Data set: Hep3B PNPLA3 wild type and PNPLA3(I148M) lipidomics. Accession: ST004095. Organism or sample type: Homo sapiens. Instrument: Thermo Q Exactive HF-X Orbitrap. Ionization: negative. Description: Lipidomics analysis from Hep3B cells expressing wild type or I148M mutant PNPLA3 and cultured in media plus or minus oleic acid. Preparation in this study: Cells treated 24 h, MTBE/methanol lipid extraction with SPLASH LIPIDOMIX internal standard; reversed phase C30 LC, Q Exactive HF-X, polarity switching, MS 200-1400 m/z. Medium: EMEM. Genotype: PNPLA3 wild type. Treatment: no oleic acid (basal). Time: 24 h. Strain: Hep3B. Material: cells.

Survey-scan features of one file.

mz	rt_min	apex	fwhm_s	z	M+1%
551.5408	21.87	1.5e5	16	1	45
468.4502	21.87	1.2e5	199	-	-
607.6036	21.87	1.0e5	14	-	-
747.7598	21.87	7.9e4	15	1	49
635.6350	21.87	7.4e4	16	-	-
761.7753	21.87	7.2e4	14	1	56
706.7164	21.87	7.1e4	19	-	-
587.4713	21.87	5.2e4	20	-	-
539.5045	21.87	5.1e4	18	-	-
464.9546	21.87	4.2e4	41	-	-
396.9675	21.87	3.9e4	21	-	-
647.4655	21.87	3.8e4	16	1	45
523.5094	21.89	1.9e5	200	-	-
733.7440	21.89	1.1e5	13	-	-
719.7284	21.89	8.7e4	16	-	-
498.1531	21.89	7.5e4	15	-	-
580.5755	21.89	6.4e4	15	-	-
469.4259	21.89	5.1e4	10	-	-
775.7909	21.89	5.0e4	14	-	-
567.5362	21.89	4.3e4	25	-	-
486.9460	21.89	4.0e4	9	-	-
1013.8761	21.89	3.7e4	11	-	-
248.9722	21.90	3.6e5	7	-	-
536.8838	21.92	1.6e5	38	-	-
249.0298	21.92	1.2e5	18	-	-
248.9320	21.92	4.5e4	19	-	-
580.8662	21.92	3.8e4	20	-	-
248.9480	21.93	1.2e5	17	-	-
204.9699	21.93	1.0e5	15	-	-
572.9244	21.93	6.5e4	50	-	-
214.3758	21.93	6.2e4	15	-	-
640.9112	21.93	5.7e4	12	-	-
295.9512	21.93	4.7e4	9	-	-
504.9362	21.95	2.7e5	16	-	-
286.0267	21.95	1.4e5	37	-	-
250.1084	21.95	6.6e4	6	-	-
247.8198	21.95	6.5e4	14	-	-
410.9513	21.96	6.6e4	30	-	-
367.9605	21.96	4.8e4	16	-	-
364.8793	21.96	4.4e4	19	-	-
280.8982	21.96	4.4e4	13	-	-
528.9302	21.97	4.1e4	17	-	-
274.9766	22.02	1.9e5	45	-	-
369.9646	22.02	3.9e4	17	-	-
529.4717	22.03	4.1e4	28	-	-
546.9264	22.03	4.0e4	16	-	-
273.9803	22.05	5.6e4	17	-	-
668.6265	22.05	4.5e4	24	-	-
248.8920	22.06	6.6e4	7	-	-
473.2823	22.08	7.1e4	18	-	-
297.0590	22.08	3.8e4	45	-	-
407.1686	22.09	5.7e4	14	-	-
299.9794	22.09	4.3e4	18	-	-
482.3357	22.12	3.9e4	37	-	-
794.6324	22.14	9.4e4	22	-	-
844.5947	22.17	5.5e4	9	1	35
265.1478	22.17	4.2e4	81	-	-
311.2228	22.17	3.7e4	60	-	-
769.5700	22.18	8.1e4	8	1	49
859.5872	22.20	1.7e5	22	1	57
777.6339	22.20	7.3e4	15	1	55
1095.8525	22.20	6.7e4	26	-	-
569.4951	22.20	3.7e4	14	-	-
688.9571	22.21	4.7e4	72	-	-
795.6356	22.21	3.8e4	20	-	-
249.0354	22.23	8.3e4	17	-	-
646.8564	22.23	6.7e4	28	-	-
711.6539	22.23	4.1e4	15	-	-
537.9010	22.23	3.8e4	33	-	-
248.8905	22.24	1.0e5	10	-	-
430.0690	22.24	7.0e4	42	-	-
330.0361	22.29	3.8e4	126	-	-
696.6580	22.30	4.1e4	8	-	-
248.9722	22.32	3.4e5	4	-	-
714.8439	22.35	5.6e4	25	-	-
528.9302	22.35	3.9e4	9	-	-
468.8963	22.36	9.3e4	10	-	-
510.8811	22.38	1.0e5	12	-	-
674.9343	22.38	7.6e4	18	-	-
296.8925	22.38	6.6e4	9	-	-
469.9129	22.38	4.9e4	24	-	-
248.9405	22.38	4.6e4	8	-	-
650.8677	22.38	3.7e4	24	-	-
578.8689	22.39	1.0e5	18	-	-
606.9472	22.39	8.0e4	51	-	-
596.9182	22.39	5.5e4	5	-	-
460.9432	22.39	4.5e4	11	-	-
622.9207	22.39	4.0e4	20	-	-
324.9682	22.39	3.8e4	6	-	-
512.8786	22.39	3.8e4	20	-	-
248.9363	22.39	3.8e4	14	-	-
214.3732	22.41	6.4e4	35	-	-
249.0280	22.41	5.5e4	14	-	-
235.9307	22.70	3.8e4	22	-	-
249.0332	22.76	8.1e4	7	-	-
239.1287	22.79	3.7e4	60	-	-
497.4394	22.83	3.9e4	198	-	-
699.6027	22.89	3.8e4	8	-	-
249.0311	22.97	6.3e4	20	-	-
248.8849	22.97	5.2e4	18	-	-
1044.8566	23.07	4.0e4	49	-	-
812.5851	23.09	5.8e4	18	-	-
816.6072	23.11	4.6e4	43	-	-
668.6266	23.14	5.2e4	60	-	-
815.5634	23.14	3.7e4	28	-	-
1080.8607	23.14	3.7e4	23	-	-
778.6374	23.17	6.0e4	26	-	-
227.9815	23.17	5.3e4	21	-	-
825.6326	23.20	4.0e4	28	-	-
556.5019	23.22	1.5e5	156	-	-
1079.8575	23.24	4.1e4	46	-	-
649.5115	23.26	5.5e4	18	-	-
235.9307	23.28	4.0e4	18	-	-
528.4700	23.29	1.9e5	187	-	-
581.5278	23.29	1.3e5	187	-	-
513.4336	23.29	5.2e4	13	-	-
242.9945	23.29	4.3e4	11	-	-
713.6204	23.31	1.9e5	152	-	-
609.5584	23.31	1.4e5	194	-	-
744.5988	23.31	1.2e5	148	-	-
757.6463	23.31	9.8e4	150	-	-
570.5177	23.31	4.0e4	5	-	-
701.5841	23.32	3.5e5	173	-	-
726.6450	23.32	3.3e5	194	-	-
500.4387	23.32	1.2e5	187	-	-
483.4418	23.32	1.0e5	104	-	-
249.0343	23.32	7.0e4	15	-	-
383.3531	23.32	5.9e4	32	-	-
248.8914	23.32	5.3e4	14	-	-
624.8685	23.32	4.5e4	8	-	-
467.4468	23.34	3.3e5	181	-	-
453.4313	23.34	3.2e5	180	1	34
709.6464	23.34	2.8e5	193	-	-
509.4938	23.34	2.8e5	128	-	-
439.4155	23.34	2.6e5	199	1	34
496.4818	23.34	1.1e5	56	-	-
249.0317	23.34	9.2e4	7	-	-
214.3749	23.34	7.3e4	33	-	-
685.5886	23.34	6.4e4	37	-	-
248.8842	23.34	5.7e4	7	-	-
742.9221	23.34	5.3e4	100	-	-
412.3876	23.34	5.3e4	9	-	-
407.1687	23.34	5.1e4	9	-	-
299.9798	23.34	4.7e4	15	-	-
410.9514	23.34	4.4e4	18	-	-
650.6543	23.34	4.1e4	20	-	-
469.4260	23.34	3.8e4	81	-	-
397.3685	23.35	1.7e5	181	1	32
482.4659	23.35	1.3e5	179	-	-
485.4197	23.35	1.1e5	156	-	-
714.6238	23.35	1.1e5	144	-	-
538.5287	23.35	7.8e4	40	-	-
248.8887	23.35	7.4e4	23	-	-
635.6349	23.35	6.8e4	29	1	39
789.8070	23.35	5.5e4	11	-	-
204.0410	23.35	4.3e4	19	-	-
308.9161	23.35	4.1e4	24	-	-
747.6165	23.37	3.4e5	196	-	-
1012.8743	23.37	8.1e4	143	-	-
782.8320	23.37	4.2e4	43	-	-
296.8927	23.37	4.1e4	20	-	-
411.3843	23.39	1.4e5	199	-	-
248.9481	23.39	7.5e4	19	-	-
462.3225	23.39	7.0e4	79	-	-
732.6249	23.39	5.5e4	94	-	-
743.5953	23.42	1.9e5	195	-	-
810.9099	23.42	5.0e4	8	-	-
782.6111	23.42	3.8e4	59	-	-
741.5693	23.45	3.9e4	33	-	-
795.5878	23.48	5.4e4	37	1	50
277.1445	23.48	4.7e4	109	-	-
1008.9006	23.48	4.0e4	61	-	-
214.3718	23.48	3.8e4	7	-	-
758.6496	23.51	5.1e4	111	-	-
610.5616	23.52	6.0e4	57	-	-
1018.8404	23.52	4.2e4	95	1	102
514.4545	23.55	4.6e4	36	-	-
471.4041	23.57	6.4e4	158	-	-
569.5150	23.58	7.6e4	84	-	-
248.8858	23.60	4.8e4	30	-	-
816.6070	23.60	4.4e4	38	-	-
597.5468	23.62	6.0e4	106	-	-
773.6418	23.63	6.1e4	43	-	-
214.3729	23.64	5.5e4	5	-	-
557.5029	23.64	3.8e4	90	-	-
621.4752	23.67	3.9e4	74	-	-
727.6481	23.71	9.7e4	100	-	-
214.3783	23.71	6.7e4	25	-	-
718.5752	23.74	3.9e4	25	-	-
583.5308	23.77	2.5e5	156	-	-
667.6250	23.77	8.9e4	126	-	-
249.0305	23.77	4.9e4	31	-	-
735.5818	23.78	3.1e5	188	-	-
640.5953	23.78	6.5e4	154	-	-
823.6228	23.78	4.0e4	51	-	-
687.4853	23.78	4.0e4	61	-	-
761.6043	23.81	5.8e4	142	-	-
1079.8580	23.83	5.2e4	28	-	-
285.2071	23.83	3.9e4	65	-	-
681.6152	23.84	5.5e4	122	-	-
677.5436	23.84	5.3e4	78	-	-
751.7169	23.86	4.5e4	103	-	-
737.5802	23.87	1.3e5	157	-	-
723.6857	23.90	6.1e4	44	-	-
720.5899	23.92	7.6e4	125	-	-
329.2332	23.93	4.9e4	155	-	-
731.6223	23.98	2.7e5	154	-	-
248.9481	23.98	5.3e4	29	-	-
471.3870	23.98	4.5e4	148	-	-
774.6440	23.98	4.5e4	41	-	-
625.5779	23.98	4.3e4	22	-	-
249.0342	23.99	5.4e4	66	-	-
274.0878	23.99	4.0e4	29	-	-
693.6521	23.99	3.8e4	13	-	-
723.6259	24.01	4.4e4	33	-	-
612.5649	24.02	9.7e4	150	-	-
457.3883	24.02	8.4e4	95	-	-
369.3375	24.02	5.0e4	22	-	-
541.4845	24.04	9.6e4	182	-	-
248.8901	24.04	5.4e4	59	-	-
299.2590	24.05	4.8e4	32	-	-
571.4762	24.05	4.8e4	116	-	-
486.4228	24.05	4.7e4	46	-	-
469.4260	24.05	3.8e4	64	-	-
702.5873	24.07	1.7e5	181	-	-
716.6164	24.08	5.4e4	44	-	-
1141.8432	24.08	3.9e4	60	-	-
696.6584	24.10	5.0e4	14	-	-
1079.8577	24.10	4.2e4	14	-	-
777.6340	24.14	1.3e5	100	-	-
715.6127	24.14	9.5e4	100	-	-
711.6538	24.14	4.1e4	125	-	-
615.5029	24.16	3.9e4	97	-	-
1142.8457	24.17	3.8e4	7	-	-
839.6186	24.22	1.0e5	62	-	-
825.6328	24.22	5.0e4	96	-	-
695.6551	24.23	7.2e4	127	-	-
1097.8597	24.23	4.8e4	91	-	-
1007.8975	24.25	5.4e4	63	-	-
799.6094	24.27	1.3e5	98	-	-
525.4707	24.28	5.6e4	71	-	-
484.4454	24.28	4.1e4	64	-	-
244.9005	24.29	1.4e5	189	-	-
582.5308	24.29	5.2e4	26	-	-
710.6497	24.31	1.6e5	180	-	-
728.6030	24.31	6.5e4	151	-	-
611.5625	24.32	1.8e5	158	-	-
1011.8707	24.32	1.1e5	153	-	-
1029.8724	24.32	9.5e4	119	-	-
637.5902	24.32	4.4e4	40	-	-
229.1442	24.32	4.3e4	13	-	-
235.9306	24.32	3.9e4	44	-	-
426.4035	24.34	6.7e4	120	-	-
248.8862	24.34	5.0e4	59	-	-
542.4864	24.34	4.3e4	47	-	-
563.4651	24.34	4.2e4	7	-	-
555.4989	24.35	3.5e5	187	-	-
513.4519	24.35	1.1e5	182	-	-
748.6188	24.35	9.3e4	149	-	-
663.6662	24.35	3.8e4	40	-	-
499.4355	24.37	3.6e5	188	-	-
1027.8660	24.37	3.2e5	196	-	-
214.3792	24.37	7.6e4	26	-	-
795.6346	24.37	5.5e4	87	-	-
639.5941	24.38	1.3e5	154	-	-
659.4541	24.40	4.7e4	37	-	-
458.3914	24.40	3.8e4	32	-	-
738.5828	24.41	6.2e4	98	-	-
816.6074	24.41	4.6e4	36	-	-
541.4641	24.43	6.0e4	21	-	-
1008.9012	24.43	4.1e4	69	-	-
650.8683	24.43	3.9e4	23	-	-
764.6074	24.44	5.1e4	15	-	-
781.6075	24.46	6.3e4	81	-	-
703.5905	24.46	5.3e4	62	-	-
721.5862	24.47	6.2e4	133	-	-
685.5057	24.47	6.0e4	118	-	-
763.6043	24.50	1.4e5	100	-	-
812.5855	24.50	5.3e4	97	-	-
743.6329	24.50	4.4e4	39	-	-
569.4951	24.50	3.7e4	5	-	-
727.6002	24.56	1.2e5	154	-	-
214.3757	24.58	6.5e4	22	-	-
1044.8564	24.58	4.4e4	49	-	-
553.5021	24.58	4.2e4	67	-	-
1028.8693	24.59	2.4e5	203	-	-
1017.8370	24.59	4.9e4	128	-	-
1095.8532	24.61	1.2e5	100	-	-
861.5922	24.61	9.9e4	97	-	-
657.4746	24.61	7.7e4	121	-	-
770.5741	24.61	7.5e4	98	-	-
249.0305	24.61	4.8e4	41	-	-
235.9306	24.62	3.9e4	13	-	-
736.5851	24.67	1.8e5	187	-	-
840.6215	24.70	6.8e4	79	-	-
782.6108	24.70	4.2e4	34	-	-
815.5628	24.70	3.9e4	98	-	-
1096.8564	24.71	1.1e5	62	-	-
713.5376	24.71	5.2e4	45	-	-
625.5779	24.73	3.7e4	28	-	-
688.9571	24.74	4.3e4	77	-	-
823.6233	24.74	3.8e4	32	-	-
1079.8586	24.76	3.9e4	40	-	-
553.5022	24.76	3.7e4	21	-	-
793.6292	24.82	3.2e5	101	-	-
213.9106	24.82	5.0e4	18	-	-
1044.8567	24.82	3.9e4	14	1	67
841.6276	24.83	4.5e4	53	-	-
719.5866	24.85	1.4e5	99	-	-
778.6374	24.85	6.6e4	97	-	-
359.0706	24.85	3.8e4	18	-	-
815.6041	24.86	1.9e5	98	-	-
627.5396	24.86	3.9e4	16	-	-
742.6321	24.91	6.7e4	61	-	-
794.6324	24.92	1.7e5	148	-	-
584.5338	24.92	1.3e5	185	-	-
687.4854	24.92	4.1e4	29	-	-
859.5876	24.96	3.6e5	99	1	67
769.5702	24.96	1.5e5	97	-	-
629.4432	24.96	5.3e4	122	-	-
1080.8616	24.96	4.2e4	52	-	-
295.9510	24.96	3.7e4	9	-	-
762.6009	24.97	2.6e5	148	-	-
811.5818	24.97	1.0e5	98	-	-
717.6108	24.97	4.3e4	21	-	-
741.5694	24.97	4.3e4	60	-	-
348.9540	24.98	5.8e4	6	-	-
300.9197	24.98	5.1e4	11	-	-
843.5927	25.00	2.1e5	41	1	70
232.9301	25.01	1.2e5	14	-	-
206.9421	25.01	1.1e5	5	-	-
203.9405	25.01	8.3e4	5	-	-
656.8853	25.03	3.1e5	4	-	-
236.9299	25.03	3.0e5	6	-	-
204.9399	25.03	2.4e5	6	-	-
724.8730	25.03	2.2e5	5	-	-
233.9303	25.03	2.1e5	8	-	-
234.9291	25.03	2.1e5	5	-	-
238.9319	25.03	1.8e5	6	-	-
230.9313	25.03	1.6e5	6	-	-
672.8595	25.03	1.5e5	5	-	-
367.9064	25.03	1.4e5	8	1	17
224.8799	25.03	1.4e5	20	-	-
202.9391	25.03	1.4e5	7	-	-
792.8606	25.03	1.3e5	4	-	-
860.8483	25.03	8.9e4	5	-	-
718.8544	25.03	8.5e4	5	-	-
808.8347	25.03	7.7e4	5	-	-
235.9308	25.03	7.3e4	5	-	-
876.8225	25.03	5.8e4	4	-	-
786.8439	25.03	4.8e4	5	-	-
439.8884	25.03	4.6e4	6	-	-
854.8295	25.03	3.8e4	5	-	-
400.9092	25.04	3.5e5	4	1	7
536.8840	25.04	2.9e5	4	-	-
446.9054	25.04	2.8e5	5	-	-
468.8965	25.04	2.8e5	4	-	-
430.9282	25.04	2.4e5	5	1	23
604.8718	25.04	2.2e5	5	-	-
514.8927	25.04	2.1e5	5	1	9
498.9159	25.04	2.0e5	5	1	20
582.8799	25.04	1.7e5	5	-	-
566.9033	25.04	1.4e5	4	1	14
650.8673	25.04	1.4e5	5	-	-
740.8478	25.04	1.2e5	5	-	-
634.8909	25.04	9.0e4	5	-	-
435.8939	25.04	7.9e4	6	-	-
462.8797	25.04	6.9e4	6	-	-
371.9008	25.04	6.8e4	8	-	-
416.8832	25.04	6.3e4	4	-	-
530.8668	25.04	6.2e4	5	-	-
620.8460	25.04	6.1e4	5	-	-
702.8791	25.04	5.8e4	6	-	-
666.8424	25.04	5.6e4	5	-	-
274.0878	25.04	4.8e4	13	-	-
484.8706	25.04	4.4e4	4	-	-
472.9164	25.04	4.4e4	5	-	-
404.9291	25.04	4.4e4	5	-	-
770.8661	25.04	4.0e4	4	-	-
254.9167	25.04	3.9e4	5	-	-
944.8084	25.04	3.7e4	5	-	-
624.8671	25.04	3.7e4	8	-	-
394.8919	25.06	8.9e4	6	-	-
336.9416	25.06	8.2e4	5	-	-
492.8983	25.06	6.7e4	5	-	-
328.9037	25.06	6.3e4	8	-	-
326.9046	25.06	6.2e4	5	-	-
598.8547	25.06	6.1e4	5	-	-
396.8910	25.06	5.9e4	6	-	-
268.9541	25.06	5.7e4	6	-	-
340.9461	25.06	5.2e4	5	-	-
348.8955	25.06	5.1e4	4	-	-
560.8858	25.06	4.8e4	6	-	-
506.9816	25.06	4.4e4	15	-	-
556.8803	25.06	4.1e4	5	-	-
476.9208	25.06	3.8e4	5	-	-
628.8735	25.06	3.8e4	7	-	-
288.9365	25.07	2.7e5	11	1	15
272.9591	25.07	1.4e5	5	1	28
356.9239	25.07	1.1e5	5	-	-
